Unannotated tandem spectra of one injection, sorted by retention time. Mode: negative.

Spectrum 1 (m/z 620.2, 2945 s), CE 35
BEGIN PEAKS
271.0 / 100
272.1 / 3
285.0 / 3
294.0 / 3
295.1 / 5
457.3 / 10
553.0 / 2
560.8 / 2
572.6 / 6
573.9 / 10
574.8 / 14
597.2 / 3
601.2 / 5
602.3 / 4
END PEAKS

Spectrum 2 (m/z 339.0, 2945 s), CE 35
BEGIN PEAKS
271.0 / 100
272.0 / 11
293.0 / 3
END PEAKS

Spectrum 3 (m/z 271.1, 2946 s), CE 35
BEGIN PEAKS
107.0 / 4
119.0 / 2
124.9 / 2
150.9 / 100
151.9 / 7
164.9 / 3
177.0 / 15
178.0 / 1
227.0 / 2
END PEAKS

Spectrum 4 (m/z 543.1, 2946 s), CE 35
BEGIN PEAKS
270.9 / 100
END PEAKS

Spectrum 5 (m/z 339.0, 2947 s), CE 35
BEGIN PEAKS
271.0 / 100
272.0 / 13
293.0 / 3
END PEAKS

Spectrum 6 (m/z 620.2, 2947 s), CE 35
BEGIN PEAKS
271.1 / 100
346.9 / 3
347.9 / 6
457.2 / 5
499.0 / 3
550.7 / 2
551.5 / 2
552.4 / 2
553.1 / 3
573.2 / 1
573.9 / 4
574.8 / 9
589.2 / 2
602.2 / 2
END PEAKS

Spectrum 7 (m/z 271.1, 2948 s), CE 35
BEGIN PEAKS
93.0 / 1
107.0 / 3
119.0 / 2
124.9 / 2
150.9 / 100
151.9 / 8
164.9 / 3
176.9 / 14
178.0 / 2
226.9 / 2
END PEAKS

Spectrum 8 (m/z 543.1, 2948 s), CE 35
BEGIN PEAKS
271.0 / 100
END PEAKS

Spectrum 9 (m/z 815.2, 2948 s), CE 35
BEGIN PEAKS
542.9 / 100
544.0 / 57
594.0 / 45
692.1 / 23
694.1 / 24
696.2 / 23
712.4 / 23
724.0 / 27
755.2 / 42
766.3 / 34
767.8 / 65
769.2 / 89
792.1 / 36
797.2 / 22
END PEAKS

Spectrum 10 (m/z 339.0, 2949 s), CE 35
BEGIN PEAKS
271.0 / 100
272.0 / 13
293.0 / 3
END PEAKS

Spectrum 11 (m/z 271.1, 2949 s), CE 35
BEGIN PEAKS
93.0 / 1
106.9 / 3
119.1 / 2
124.9 / 2
150.9 / 100
151.9 / 6
164.9 / 4
176.9 / 15
227.0 / 1
END PEAKS

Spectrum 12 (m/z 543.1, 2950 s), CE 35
BEGIN PEAKS
271.0 / 100
END PEAKS

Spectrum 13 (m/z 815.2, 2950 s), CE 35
BEGIN PEAKS
508.6 / 22
511.1 / 22
542.7 / 23
543.9 / 43
546.8 / 23
593.1 / 35
594.9 / 100
596.1 / 34
598.2 / 36
610.7 / 52
653.1 / 33
768.8 / 20
796.2 / 59
797.2 / 19
END PEAKS

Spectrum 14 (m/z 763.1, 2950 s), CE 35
BEGIN PEAKS
271.1 / 34
490.0 / 14
490.8 / 12
514.6 / 12
581.3 / 12
582.0 / 10
605.5 / 11
631.4 / 16
665.0 / 11
715.8 / 24
717.2 / 100
718.1 / 57
719.3 / 14
720.1 / 17
END PEAKS

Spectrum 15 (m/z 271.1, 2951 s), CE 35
BEGIN PEAKS
93.0 / 2
107.0 / 3
118.9 / 2
125.0 / 1
150.9 / 100
151.9 / 8
164.9 / 5
176.9 / 16
177.9 / 2
227.0 / 1
END PEAKS

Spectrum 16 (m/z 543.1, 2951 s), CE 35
BEGIN PEAKS
271.0 / 100
END PEAKS

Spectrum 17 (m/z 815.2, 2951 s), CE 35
BEGIN PEAKS
271.4 / 18
387.2 / 20
410.3 / 22
426.1 / 16
498.3 / 18
524.5 / 26
543.9 / 100
594.1 / 31
595.9 / 95
650.2 / 16
653.9 / 26
687.4 / 19
772.4 / 25
797.1 / 16
END PEAKS

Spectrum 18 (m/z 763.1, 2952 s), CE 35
BEGIN PEAKS
271.0 / 18
272.1 / 24
307.1 / 13
490.0 / 12
490.8 / 15
544.1 / 13
554.4 / 22
581.3 / 20
600.2 / 13
656.1 / 10
671.2 / 18
713.0 / 10
717.0 / 100
744.3 / 19
END PEAKS

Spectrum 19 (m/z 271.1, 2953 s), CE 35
BEGIN PEAKS
107.0 / 3
119.0 / 2
125.0 / 2
150.9 / 100
152.0 / 8
165.0 / 4
177.0 / 14
178.1 / 2
227.1 / 1
END PEAKS

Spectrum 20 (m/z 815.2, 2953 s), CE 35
BEGIN PEAKS
272.2 / 9
543.7 / 100
592.1 / 10
613.0 / 11
654.2 / 16
726.0 / 32
735.5 / 8
744.3 / 33
783.6 / 11
795.7 / 13
798.3 / 11
806.2 / 10
END PEAKS

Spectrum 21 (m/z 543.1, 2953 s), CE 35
BEGIN PEAKS
271.0 / 100
END PEAKS

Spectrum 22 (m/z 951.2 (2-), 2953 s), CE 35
BEGIN PEAKS
534.3 / 26
623.2 / 22
642.1 / 20
676.9 / 27
678.7 / 100
680.8 / 23
682.2 / 22
741.2 / 23
762.2 / 18
905.9 / 19
909.3 / 18
920.3 / 20
931.2 / 34
934.3 / 20
END PEAKS

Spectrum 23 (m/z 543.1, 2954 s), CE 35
BEGIN PEAKS
271.0 / 100
END PEAKS

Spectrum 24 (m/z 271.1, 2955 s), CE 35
BEGIN PEAKS
107.0 / 3
119.1 / 2
125.0 / 2
150.9 / 100
151.9 / 6
165.0 / 4
176.9 / 14
178.0 / 1
END PEAKS

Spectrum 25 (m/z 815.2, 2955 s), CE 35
BEGIN PEAKS
442.0 / 44
473.0 / 63
543.7 / 100
582.0 / 32
594.0 / 32
596.0 / 62
661.0 / 70
708.9 / 18
771.2 / 51
END PEAKS

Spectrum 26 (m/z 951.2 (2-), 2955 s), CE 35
BEGIN PEAKS
488.5 / 52
533.2 / 50
617.3 / 66
623.2 / 64
661.2 / 33
679.0 / 69
729.0 / 33
771.3 / 51
801.3 / 33
813.3 / 33
901.6 / 58
917.2 / 34
931.8 / 88
933.2 / 100
END PEAKS

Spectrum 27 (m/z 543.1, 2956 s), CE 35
BEGIN PEAKS
271.0 / 100
END PEAKS

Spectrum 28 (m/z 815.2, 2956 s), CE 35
BEGIN PEAKS
403.3 / 35
542.0 / 41
543.7 / 62
592.3 / 100
594.1 / 44
651.9 / 42
653.5 / 58
734.9 / 53
END PEAKS

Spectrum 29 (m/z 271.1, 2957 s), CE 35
BEGIN PEAKS
107.0 / 3
119.0 / 2
125.0 / 1
150.9 / 100
152.0 / 7
165.1 / 2
177.0 / 12
226.9 / 2
END PEAKS

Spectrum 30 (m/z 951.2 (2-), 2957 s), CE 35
BEGIN PEAKS
533.4 / 48
623.2 / 52
659.3 / 44
677.9 / 100
679.2 / 62
741.1 / 56
742.3 / 43
752.2 / 45
799.9 / 34
818.3 / 40
893.1 / 47
923.2 / 33
931.2 / 48
932.1 / 44
END PEAKS

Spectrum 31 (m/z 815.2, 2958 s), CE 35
BEGIN PEAKS
271.2 / 100
381.1 / 48
532.2 / 64
540.9 / 28
592.2 / 54
712.1 / 41
716.5 / 45
737.2 / 43
756.1 / 80
768.4 / 25
782.6 / 32
END PEAKS

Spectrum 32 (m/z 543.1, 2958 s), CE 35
BEGIN PEAKS
271.0 / 100
END PEAKS

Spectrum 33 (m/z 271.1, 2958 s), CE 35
BEGIN PEAKS
107.0 / 2
119.0 / 2
125.0 / 2
150.9 / 100
151.9 / 8
164.9 / 4
176.9 / 17
178.0 / 2
227.0 / 1
END PEAKS

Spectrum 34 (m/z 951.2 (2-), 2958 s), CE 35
BEGIN PEAKS
343.2 / 54
352.9 / 52
354.4 / 65
488.2 / 49
535.1 / 100
558.9 / 77
623.0 / 91
676.5 / 72
677.2 / 43
678.8 / 56
740.4 / 44
787.3 / 44
800.1 / 68
859.1 / 84
END PEAKS

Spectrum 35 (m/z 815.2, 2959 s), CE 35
BEGIN PEAKS
270.9 / 47
521.3 / 40
542.3 / 93
543.2 / 68
592.0 / 67
651.5 / 81
653.4 / 34
676.3 / 37
797.0 / 100
END PEAKS

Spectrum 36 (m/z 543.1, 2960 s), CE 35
BEGIN PEAKS
271.1 / 100
END PEAKS

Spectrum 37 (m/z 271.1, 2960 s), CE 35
BEGIN PEAKS
92.9 / 1
107.0 / 2
119.0 / 3
125.0 / 2
150.9 / 100
151.9 / 7
165.0 / 4
176.9 / 15
227.0 / 2
253.2 / 1
END PEAKS

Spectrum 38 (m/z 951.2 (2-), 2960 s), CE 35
BEGIN PEAKS
353.2 / 41
354.9 / 27
488.1 / 65
620.2 / 35
623.2 / 63
677.5 / 36
678.2 / 45
679.1 / 100
680.0 / 44
790.3 / 30
803.6 / 43
838.4 / 26
858.6 / 49
932.2 / 76
END PEAKS

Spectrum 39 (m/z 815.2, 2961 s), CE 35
BEGIN PEAKS
272.4 / 46
316.8 / 36
528.8 / 45
531.2 / 71
537.9 / 29
542.2 / 35
559.4 / 26
590.8 / 38
641.0 / 33
729.2 / 76
769.0 / 56
771.3 / 35
785.1 / 30
796.8 / 100
END PEAKS

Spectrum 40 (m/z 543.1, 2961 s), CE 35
BEGIN PEAKS
271.0 / 100
END PEAKS

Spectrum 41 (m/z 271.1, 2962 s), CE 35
BEGIN PEAKS
92.9 / 2
106.9 / 2
119.0 / 2
124.9 / 2
150.8 / 100
151.9 / 9
165.0 / 3
176.8 / 14
END PEAKS

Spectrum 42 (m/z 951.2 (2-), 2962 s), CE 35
BEGIN PEAKS
593.6 / 45
739.9 / 52
740.9 / 100
772.5 / 45
800.3 / 48
831.3 / 43
864.6 / 49
905.5 / 52
908.2 / 56
915.6 / 92
917.2 / 56
923.3 / 90
933.4 / 44
934.3 / 46
END PEAKS

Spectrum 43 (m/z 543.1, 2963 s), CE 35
BEGIN PEAKS
271.0 / 100
END PEAKS

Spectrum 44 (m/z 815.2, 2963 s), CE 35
BEGIN PEAKS
241.2 / 67
270.9 / 80
441.2 / 32
503.3 / 37
542.3 / 43
543.3 / 65
593.3 / 32
596.0 / 100
671.6 / 29
784.6 / 67
END PEAKS

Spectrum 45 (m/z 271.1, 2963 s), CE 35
BEGIN PEAKS
92.9 / 1
107.0 / 3
119.1 / 2
125.0 / 1
150.9 / 100
152.0 / 6
165.0 / 3
177.0 / 13
178.0 / 1
227.1 / 1
END PEAKS

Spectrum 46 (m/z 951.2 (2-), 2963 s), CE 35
BEGIN PEAKS
379.2 / 80
481.5 / 47
623.2 / 70
677.8 / 100
770.4 / 57
788.4 / 65
789.3 / 59
793.4 / 81
800.2 / 47
835.1 / 68
882.8 / 80
928.4 / 72
932.1 / 74
933.2 / 84
END PEAKS

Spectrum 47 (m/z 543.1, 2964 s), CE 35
BEGIN PEAKS
271.0 / 100
END PEAKS

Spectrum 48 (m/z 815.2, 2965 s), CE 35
BEGIN PEAKS
272.7 / 56
452.5 / 31
473.1 / 42
543.9 / 79
570.2 / 47
593.0 / 32
594.7 / 55
654.2 / 100
673.3 / 95
701.0 / 26
749.8 / 46
782.2 / 36
784.5 / 24
END PEAKS

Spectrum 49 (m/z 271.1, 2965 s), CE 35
BEGIN PEAKS
92.9 / 1
106.9 / 3
119.0 / 3
125.0 / 3
150.9 / 100
152.0 / 7
164.9 / 4
177.0 / 17
227.1 / 1
END PEAKS

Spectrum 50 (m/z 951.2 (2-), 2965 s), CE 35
BEGIN PEAKS
370.2 / 54
486.6 / 49
488.3 / 62
514.7 / 40
546.9 / 50
596.0 / 54
635.2 / 53
656.0 / 63
679.9 / 71
814.8 / 40
890.3 / 78
908.3 / 46
917.4 / 40
919.1 / 100
END PEAKS

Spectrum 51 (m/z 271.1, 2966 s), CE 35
BEGIN PEAKS
93.0 / 1
107.0 / 3
119.0 / 2
125.0 / 2
150.9 / 100
152.0 / 6
165.0 / 3
176.9 / 13
178.0 / 2
227.1 / 2
END PEAKS

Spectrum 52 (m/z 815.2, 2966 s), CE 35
BEGIN PEAKS
271.2 / 93
487.3 / 41
492.6 / 34
537.2 / 32
542.5 / 42
566.9 / 24
592.1 / 100
593.4 / 90
596.1 / 22
652.5 / 75
716.5 / 53
732.0 / 44
737.4 / 41
765.3 / 36
END PEAKS

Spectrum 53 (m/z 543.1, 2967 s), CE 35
BEGIN PEAKS
271.0 / 100
END PEAKS

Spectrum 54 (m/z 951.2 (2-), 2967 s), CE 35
BEGIN PEAKS
593.3 / 52
679.1 / 93
680.1 / 49
815.3 / 49
829.3 / 41
836.3 / 63
873.1 / 41
902.2 / 49
914.0 / 37
919.2 / 100
920.1 / 64
931.3 / 41
933.4 / 63
934.2 / 39
END PEAKS

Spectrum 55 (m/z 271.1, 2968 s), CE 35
BEGIN PEAKS
92.8 / 2
106.9 / 4
118.9 / 1
124.9 / 2
150.9 / 100
151.9 / 7
164.9 / 4
177.0 / 15
178.0 / 2
227.0 / 1
END PEAKS

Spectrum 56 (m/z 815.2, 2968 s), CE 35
BEGIN PEAKS
410.0 / 38
432.9 / 52
497.2 / 40
500.3 / 31
542.1 / 29
544.0 / 100
650.8 / 36
653.4 / 31
692.4 / 28
722.4 / 41
750.5 / 38
772.5 / 43
774.1 / 37
797.3 / 28
END PEAKS

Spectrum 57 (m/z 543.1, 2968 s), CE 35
BEGIN PEAKS
271.0 / 100
END PEAKS

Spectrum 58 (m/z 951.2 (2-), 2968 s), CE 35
BEGIN PEAKS
271.0 / 40
658.1 / 23
677.5 / 45
678.8 / 93
679.8 / 24
869.2 / 23
907.4 / 58
914.2 / 28
917.6 / 47
919.0 / 100
920.1 / 67
931.6 / 46
932.3 / 26
934.1 / 61
END PEAKS

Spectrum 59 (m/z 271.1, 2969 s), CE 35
BEGIN PEAKS
92.9 / 1
107.0 / 3
119.0 / 1
125.0 / 2
150.9 / 100
151.9 / 8
164.9 / 4
176.9 / 16
178.0 / 2
227.0 / 2
END PEAKS

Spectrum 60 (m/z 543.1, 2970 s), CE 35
BEGIN PEAKS
271.0 / 100
END PEAKS

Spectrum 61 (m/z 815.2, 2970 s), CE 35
BEGIN PEAKS
350.5 / 38
524.8 / 73
543.5 / 64
544.2 / 42
563.3 / 40
596.2 / 88
635.2 / 41
657.9 / 57
664.2 / 55
733.6 / 66
751.5 / 57
776.9 / 100
782.4 / 45
796.7 / 38
END PEAKS

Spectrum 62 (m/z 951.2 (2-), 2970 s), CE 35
BEGIN PEAKS
533.2 / 93
677.3 / 60
678.1 / 100
679.0 / 45
740.8 / 62
788.1 / 48
814.8 / 74
904.9 / 71
907.4 / 47
908.3 / 63
915.1 / 43
918.1 / 45
931.7 / 88
933.3 / 72
END PEAKS

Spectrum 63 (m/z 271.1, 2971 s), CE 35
BEGIN PEAKS
92.9 / 1
106.8 / 3
118.9 / 3
124.9 / 1
150.9 / 100
151.9 / 8
164.9 / 4
176.9 / 14
178.0 / 1
227.0 / 2
END PEAKS

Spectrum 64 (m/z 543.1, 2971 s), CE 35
BEGIN PEAKS
271.0 / 100
END PEAKS

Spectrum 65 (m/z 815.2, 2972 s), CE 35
BEGIN PEAKS
271.0 / 35
541.0 / 39
542.2 / 46
544.0 / 83
611.3 / 28
733.2 / 25
735.3 / 38
748.8 / 52
749.6 / 32
767.6 / 100
769.0 / 31
770.3 / 34
778.3 / 26
781.4 / 44
END PEAKS

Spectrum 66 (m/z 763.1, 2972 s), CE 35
BEGIN PEAKS
271.2 / 95
489.0 / 54
489.9 / 56
490.9 / 75
541.1 / 69
599.3 / 42
682.9 / 39
695.3 / 26
715.0 / 76
715.7 / 100
716.5 / 29
718.9 / 33
745.1 / 30
752.6 / 26
END PEAKS

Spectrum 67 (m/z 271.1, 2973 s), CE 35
BEGIN PEAKS
107.0 / 3
119.0 / 3
125.0 / 2
150.9 / 100
151.9 / 6
164.9 / 5
176.9 / 14
227.1 / 1
END PEAKS

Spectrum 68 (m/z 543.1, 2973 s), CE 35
BEGIN PEAKS
271.0 / 100
END PEAKS

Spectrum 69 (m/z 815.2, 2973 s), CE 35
BEGIN PEAKS
271.3 / 25
541.1 / 72
542.1 / 59
544.1 / 29
595.7 / 42
619.8 / 30
748.7 / 74
755.0 / 30
766.8 / 30
768.1 / 53
768.8 / 86
769.9 / 35
795.1 / 28
797.2 / 100
END PEAKS

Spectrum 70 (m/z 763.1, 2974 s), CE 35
BEGIN PEAKS
271.1 / 100
489.4 / 42
491.1 / 31
541.2 / 37
542.3 / 52
581.3 / 36
582.4 / 22
693.3 / 26
696.3 / 21
714.8 / 35
715.8 / 39
717.1 / 58
740.1 / 20
745.3 / 33
END PEAKS

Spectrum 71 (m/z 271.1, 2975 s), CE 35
BEGIN PEAKS
106.9 / 3
119.0 / 3
125.0 / 2
150.9 / 100
152.0 / 7
164.9 / 5
177.0 / 17
227.2 / 1
END PEAKS

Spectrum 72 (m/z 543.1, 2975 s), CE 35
BEGIN PEAKS
271.0 / 100
415.1 / 1
END PEAKS

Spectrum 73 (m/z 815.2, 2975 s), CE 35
BEGIN PEAKS
541.1 / 72
541.7 / 100
542.3 / 70
595.0 / 52
595.9 / 76
686.1 / 42
688.2 / 44
767.5 / 100
768.3 / 91
769.1 / 55
771.2 / 48
782.5 / 44
796.2 / 93
796.9 / 44
END PEAKS

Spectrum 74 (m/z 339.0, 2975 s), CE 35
BEGIN PEAKS
271.0 / 100
272.0 / 15
293.0 / 3
END PEAKS

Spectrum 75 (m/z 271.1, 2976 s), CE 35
BEGIN PEAKS
92.9 / 2
106.9 / 3
119.0 / 3
125.0 / 2
150.9 / 100
151.9 / 7
165.0 / 4
176.9 / 16
178.0 / 1
227.1 / 2
END PEAKS

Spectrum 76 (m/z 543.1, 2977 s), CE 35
BEGIN PEAKS
271.0 / 100
415.0 / 2
END PEAKS

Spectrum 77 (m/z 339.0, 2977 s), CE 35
BEGIN PEAKS
271.0 / 100
272.0 / 15
293.0 / 3
END PEAKS

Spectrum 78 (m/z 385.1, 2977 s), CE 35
BEGIN PEAKS
271.0 / 41
272.1 / 2
338.8 / 100
340.0 / 2
347.9 / 3
END PEAKS

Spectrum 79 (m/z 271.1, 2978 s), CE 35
BEGIN PEAKS
93.0 / 1
107.0 / 4
119.0 / 2
125.0 / 2
150.9 / 100
151.9 / 7
165.0 / 5
176.9 / 15
178.0 / 1
227.1 / 2
END PEAKS

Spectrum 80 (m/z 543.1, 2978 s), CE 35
BEGIN PEAKS
271.0 / 100
415.1 / 3
416.1 / 1
END PEAKS

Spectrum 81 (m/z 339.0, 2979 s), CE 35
BEGIN PEAKS
271.0 / 100
272.1 / 13
293.0 / 3
END PEAKS

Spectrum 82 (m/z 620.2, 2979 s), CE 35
BEGIN PEAKS
271.0 / 100
347.5 / 5
457.3 / 71
458.2 / 15
530.0 / 4
552.3 / 8
559.8 / 3
572.0 / 10
573.0 / 7
573.7 / 8
574.9 / 32
600.5 / 7
601.4 / 5
602.4 / 4
END PEAKS

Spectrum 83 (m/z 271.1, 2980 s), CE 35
BEGIN PEAKS
92.9 / 1
107.0 / 3
118.9 / 2
125.0 / 2
150.9 / 100
152.0 / 5
164.9 / 5
176.9 / 15
178.0 / 1
227.0 / 2
END PEAKS

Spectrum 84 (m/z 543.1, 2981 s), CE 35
BEGIN PEAKS
271.0 / 100
415.0 / 1
416.2 / 2
496.7 / 2
500.0 / 1
END PEAKS

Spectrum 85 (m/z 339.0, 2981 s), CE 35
BEGIN PEAKS
271.1 / 100
272.0 / 13
292.9 / 3
END PEAKS

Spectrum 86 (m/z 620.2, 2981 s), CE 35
BEGIN PEAKS
271.0 / 100
448.8 / 5
457.2 / 69
458.2 / 13
483.9 / 6
551.0 / 5
552.8 / 6
558.7 / 6
572.0 / 8
573.0 / 15
573.9 / 14
574.9 / 30
575.8 / 5
601.2 / 10
END PEAKS

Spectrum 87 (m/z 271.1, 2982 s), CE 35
BEGIN PEAKS
93.0 / 1
106.9 / 3
118.9 / 2
125.0 / 1
150.9 / 100
152.0 / 8
165.0 / 3
176.9 / 15
178.1 / 1
227.0 / 1
END PEAKS

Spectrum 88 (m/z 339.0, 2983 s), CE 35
BEGIN PEAKS
271.0 / 100
272.0 / 15
280.9 / 1
293.0 / 3
END PEAKS

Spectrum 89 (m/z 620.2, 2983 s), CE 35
BEGIN PEAKS
271.1 / 100
457.4 / 57
458.4 / 9
550.4 / 15
551.8 / 8
552.7 / 14
558.6 / 7
571.9 / 7
573.0 / 20
574.1 / 37
575.0 / 52
597.8 / 11
601.2 / 10
602.3 / 9
END PEAKS

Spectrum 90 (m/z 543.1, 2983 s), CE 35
BEGIN PEAKS
271.1 / 100
350.9 / 1
390.0 / 1
415.1 / 5
416.0 / 3
495.0 / 3
496.8 / 9
497.8 / 5
498.8 / 4
515.8 / 1
518.5 / 2
524.6 / 2
END PEAKS

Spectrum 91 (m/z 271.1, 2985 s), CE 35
BEGIN PEAKS
92.9 / 2
106.9 / 3
119.0 / 2
125.0 / 3
151.0 / 100
151.9 / 7
165.1 / 4
176.9 / 15
177.9 / 1
227.1 / 1
END PEAKS

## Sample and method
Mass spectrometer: Thermo Scientific LTQ FT
